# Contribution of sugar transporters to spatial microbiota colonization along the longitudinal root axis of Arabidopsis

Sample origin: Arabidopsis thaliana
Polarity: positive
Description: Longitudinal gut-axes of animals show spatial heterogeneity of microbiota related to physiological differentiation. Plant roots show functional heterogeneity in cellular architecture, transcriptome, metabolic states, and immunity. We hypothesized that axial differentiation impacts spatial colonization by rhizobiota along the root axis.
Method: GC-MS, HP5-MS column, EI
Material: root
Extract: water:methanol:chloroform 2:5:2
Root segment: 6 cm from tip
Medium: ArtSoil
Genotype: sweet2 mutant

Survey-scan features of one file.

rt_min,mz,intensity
11.15,174.1,1.1e4
11.15,142.1,3.6e3
11.16,267.0,3.3e3
11.16,349.1,2.9e3
11.16,369.2,2.5e3
11.17,205.0,2.3e3
11.17,217.1,3.0e3
11.17,221.0,2.6e3
11.18,198.0,1.9e3
11.20,114.1,2.7e3
11.23,208.0,1.8e3
11.23,176.1,9.0e3
11.23,128.0,4.2e3
11.23,348.1,3.2e3
11.24,205.0,2.6e3
11.25,306.1,1.1e4
11.25,189.1,6.7e3
11.25,292.1,6.5e3
11.25,142.0,5.8e3
11.25,70.0,4.7e3
11.25,115.0,4.2e3
11.25,245.0,4.0e3
11.25,190.1,3.8e3
11.25,349.1,3.7e3
11.25,244.0,3.5e3
11.25,221.0,3.1e3
11.25,119.0,2.7e3
11.25,118.0,2.7e3
11.25,116.0,2.5e3
11.25,143.0,2.4e3
11.25,144.0,2.0e3
11.25,135.0,2.0e3
11.25,133.0,1.3e4
11.25,216.1,9.9e3
11.25,334.1,6.5e3
11.25,163.1,5.9e3
11.25,132.0,4.7e3
11.25,172.0,3.7e3
11.25,160.0,2.6e3
11.25,98.0,2.0e3
11.25,72.1,6.8e3
11.25,191.0,2.1e3
11.26,99.0,2.3e3
11.27,121.5,9.3e3
11.27,140.0,7.2e3
11.27,214.0,3.7e3
11.27,112.0,3.3e3
11.27,66.9,2.3e3
11.27,107.7,1.6e3
11.27,154.0,4.3e3
11.27,86.0,3.1e3
11.27,228.1,2.8e3
11.27,141.0,2.8e3
11.27,93.5,2.6e3
11.27,273.1,2.4e3
11.27,229.0,1.6e3
11.27,129.0,3.5e3
11.28,238.0,1.9e3
11.28,150.0,1.6e3
11.28,237.1,4.9e3
11.28,283.1,3.2e3
11.28,61.0,3.0e3
11.28,222.0,1.9e3
11.28,146.1,4.9e3
11.28,159.0,2.8e3
11.28,96.0,2.1e3
11.28,170.0,2.0e3
11.28,186.0,7.9e3
11.28,276.1,7.1e3
11.28,173.1,2.8e3
11.28,248.1,2.1e3
11.28,201.0,1.9e3
11.29,224.0,1.9e3
11.29,198.1,1.8e3
11.29,297.1,2.4e3
11.32,114.0,2.4e3
11.33,143.0,8.2e3
11.33,172.0,6.6e3
11.33,144.5,3.8e3
11.33,247.1,3.6e3
11.33,87.0,2.8e3
11.33,144.9,2.8e3
11.33,102.0,1.9e3
11.33,68.0,1.8e3
11.33,86.0,1.3e4
11.33,246.1,1.0e4
11.33,216.1,9.2e3
11.33,100.0,8.4e3
11.33,133.0,7.5e3
11.33,142.0,6.9e3
11.33,146.1,4.6e3
11.33,144.1,3.9e3
11.33,214.0,2.6e3
11.33,217.0,2.5e3
11.33,221.0,1.6e3
11.33,218.0,1.6e3
11.33,130.0,6.5e3
11.33,71.1,3.2e3
11.38,144.0,4.5e3
11.38,91.0,2.2e3
